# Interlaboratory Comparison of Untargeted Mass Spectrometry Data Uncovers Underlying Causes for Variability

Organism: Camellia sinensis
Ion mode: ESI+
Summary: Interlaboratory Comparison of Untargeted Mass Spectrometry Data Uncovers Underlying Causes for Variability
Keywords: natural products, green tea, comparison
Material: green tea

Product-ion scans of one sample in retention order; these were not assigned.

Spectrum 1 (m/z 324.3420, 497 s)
83.0817:5 97.1014:5 135.1194:4 179.0952:3 245.8743:3 284.0951:3 284.2174:4 284.2952:100 285.1130:6 285.2990:19 291.2556:3

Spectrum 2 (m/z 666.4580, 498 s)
184.0742:100 185.0769:7

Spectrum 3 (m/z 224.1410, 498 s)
58.0637:4 60.0804:4 79.0535:8 93.0707:34 100.1135:5 101.9516:4 121.0654:25 122.0711:4 165.0557:100 166.0559:12

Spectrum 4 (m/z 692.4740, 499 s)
184.0737:100 185.0776:7

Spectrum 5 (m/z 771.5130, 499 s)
184.0751:100 756.5239:31

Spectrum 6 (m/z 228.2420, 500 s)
71.0839:100 95.0870:75 101.9656:95 109.0642:34 109.1040:52 116.1069:41 117.0724:44 122.0724:35 134.1061:35 143.0827:42 144.9179:37 149.0958:29 149.1375:35 155.1103:43 170.9182:57 171.1004:45 181.1885:69 188.0551:33 189.9428:41 204.0627:44 212.2285:46 213.0528:32

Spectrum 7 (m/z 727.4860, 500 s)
184.0711:93 261.1368:86 629.4022:100

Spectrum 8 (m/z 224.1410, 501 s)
60.0808:4 79.0546:6 93.0699:39 100.1128:3 101.9499:4 119.0490:5 121.0659:26 165.0555:100 166.0585:12

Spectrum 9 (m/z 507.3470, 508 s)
61.0331:7 81.0686:9 133.0855:7 133.1024:8 171.1033:7 176.9928:23 177.1116:7 195.0039:83 253.1364:8 301.8167:8 313.2714:48 353.2635:9 371.1640:100 383.1139:11 385.1131:25 386.1170:7 387.1343:9 402.9771:7 415.2228:34 416.2290:11 424.1456:47 425.1534:51 426.1400:79 427.1278:13 427.1501:16 428.1431:15 433.2321:11 467.3089:11 469.3264:10 489.2569:40 491.3247:7 491.4334:16

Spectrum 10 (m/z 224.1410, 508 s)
60.0813:4 79.0565:3 93.0696:26 100.1114:6 101.9506:3 121.0652:31 165.0551:100 166.0597:12 207.0336:3

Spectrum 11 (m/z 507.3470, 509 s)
80.9912:7 176.9921:29 195.0040:96 269.0400:13 313.2739:21 313.2870:10 314.2762:14 353.2695:7 371.1648:70 372.1643:13 383.1188:20 385.1133:18 411.0854:6 415.2194:26 416.2242:7 424.1448:52 425.1471:36 426.1401:100 427.1477:25 428.1406:17 433.2317:13 438.1693:6 443.1578:9 444.1496:10 465.3540:6 469.3239:9 476.2693:8 489.2552:21 490.2619:8 491.4256:8 492.4389:7

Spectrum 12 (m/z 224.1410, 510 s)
58.0658:5 79.0543:7 93.0707:22 100.1121:3 119.0501:6 121.0662:22 165.0549:100 166.0592:9 207.0303:4

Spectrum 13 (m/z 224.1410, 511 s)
58.0639:3 60.0802:5 79.0556:6 93.0703:31 101.9500:4 121.0649:31 122.0697:3 165.0547:100 166.0604:11 207.0314:5

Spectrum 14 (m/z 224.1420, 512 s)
58.0643:5 79.0548:8 91.0539:4 93.0705:25 119.0501:5 121.0654:29 122.0692:5 165.0548:100 166.0594:14 207.0328:4

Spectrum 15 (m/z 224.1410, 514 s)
58.0647:4 60.0799:4 77.0389:3 79.0546:14 93.0698:30 94.0737:5 99.9721:3 101.9499:3 119.0506:4 121.0655:26 122.0700:4 165.0552:100 166.0588:6 207.0356:3

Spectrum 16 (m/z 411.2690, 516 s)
371.1634:100 372.1657:16 373.1666:5

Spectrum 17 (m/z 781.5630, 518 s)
184.0744:100 185.0788:8

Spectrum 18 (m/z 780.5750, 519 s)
184.0733:100 185.0759:6

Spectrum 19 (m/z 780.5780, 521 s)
184.0733:100 185.0703:4 185.0806:3

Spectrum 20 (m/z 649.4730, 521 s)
184.0728:100 429.0912:21 511.3972:59 633.4147:16

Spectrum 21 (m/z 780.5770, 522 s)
184.0738:100 185.0778:6

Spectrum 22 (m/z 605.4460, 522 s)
313.2801:10 341.0558:8 371.1631:21 379.2833:100 380.2887:19 587.4655:6 588.4786:6 591.4392:8

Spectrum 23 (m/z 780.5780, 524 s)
184.0734:100 185.0770:7 425.2166:5

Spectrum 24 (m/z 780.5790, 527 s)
184.0739:100 185.0771:6 425.2143:6

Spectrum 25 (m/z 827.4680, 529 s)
184.0734:16 425.2150:100 426.2167:24 427.2270:5 812.5281:6 827.4710:9

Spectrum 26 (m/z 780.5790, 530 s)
184.0745:100 185.0771:8

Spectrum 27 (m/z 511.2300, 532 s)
155.0090:15 247.2431:4 339.2882:100 340.2930:23 371.1602:14 372.1689:7 373.1623:4 387.1251:6 391.1502:3 469.3201:3 469.3424:12 470.3318:8 475.2809:12 495.3494:8 496.3506:4

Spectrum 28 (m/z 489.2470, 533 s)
81.0346:4 105.0705:100 106.0720:9 119.0482:15 133.0859:4 229.0837:4 339.2896:10 365.1335:3 371.1646:7 473.1072:4 475.2781:6

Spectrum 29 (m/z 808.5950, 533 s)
184.0739:100 185.0788:6 650.4367:18 651.4414:9 690.4725:20 691.4724:9 754.5352:3 772.5471:20 773.5577:7 790.5605:37 791.5647:18 792.5701:6 794.5219:7

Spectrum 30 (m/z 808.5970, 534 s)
184.0747:100 185.0765:6 650.4368:26 651.4448:10 690.4674:20 691.4569:3 754.5327:5 772.5461:21 773.5483:9 790.5588:42 791.5610:20 792.5607:4 794.5303:12

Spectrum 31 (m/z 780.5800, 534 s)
184.0738:100 185.0764:6

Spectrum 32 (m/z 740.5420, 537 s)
171.1017:3 221.0847:5 281.0497:20 282.0503:5 341.0191:7 355.0652:4 415.0359:6 429.0883:6 483.3681:100 484.3721:22 503.1087:4 599.5021:84 600.5070:34 601.5098:7

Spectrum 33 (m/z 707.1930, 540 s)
184.0727:100 185.0773:12 283.0461:11 357.0693:17 357.1432:11 373.0932:15 374.0963:11 513.1075:10 674.3578:11 705.5171:23

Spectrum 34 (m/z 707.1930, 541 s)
184.0722:100 269.1259:12 357.0749:12 425.2069:14 449.1221:11 537.3740:12 705.5045:35

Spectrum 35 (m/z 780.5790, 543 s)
184.0740:100 185.0767:6

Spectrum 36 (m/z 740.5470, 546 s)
147.0668:5 221.0839:8 281.0517:27 282.0527:7 283.0476:4 341.0170:10 342.0162:3 355.0690:7 415.0357:7 429.0899:7 430.0882:3 483.3688:12 503.1051:8 504.1086:3 599.5029:100 600.5055:43 601.5089:10

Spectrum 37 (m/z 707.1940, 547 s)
184.0748:100 365.1917:82 528.4285:26

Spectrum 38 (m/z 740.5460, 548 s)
147.0665:4 221.0833:6 281.0502:29 282.0515:8 283.0501:3 341.0175:10 342.0187:3 355.0699:6 415.0352:6 429.0886:10 483.3668:5 503.1089:9 504.1075:4 599.5030:100 600.5048:41 601.5093:10

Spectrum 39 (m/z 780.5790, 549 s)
184.0740:100 185.0760:6

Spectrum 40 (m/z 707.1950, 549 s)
184.0739:100 357.0677:89 481.3459:93
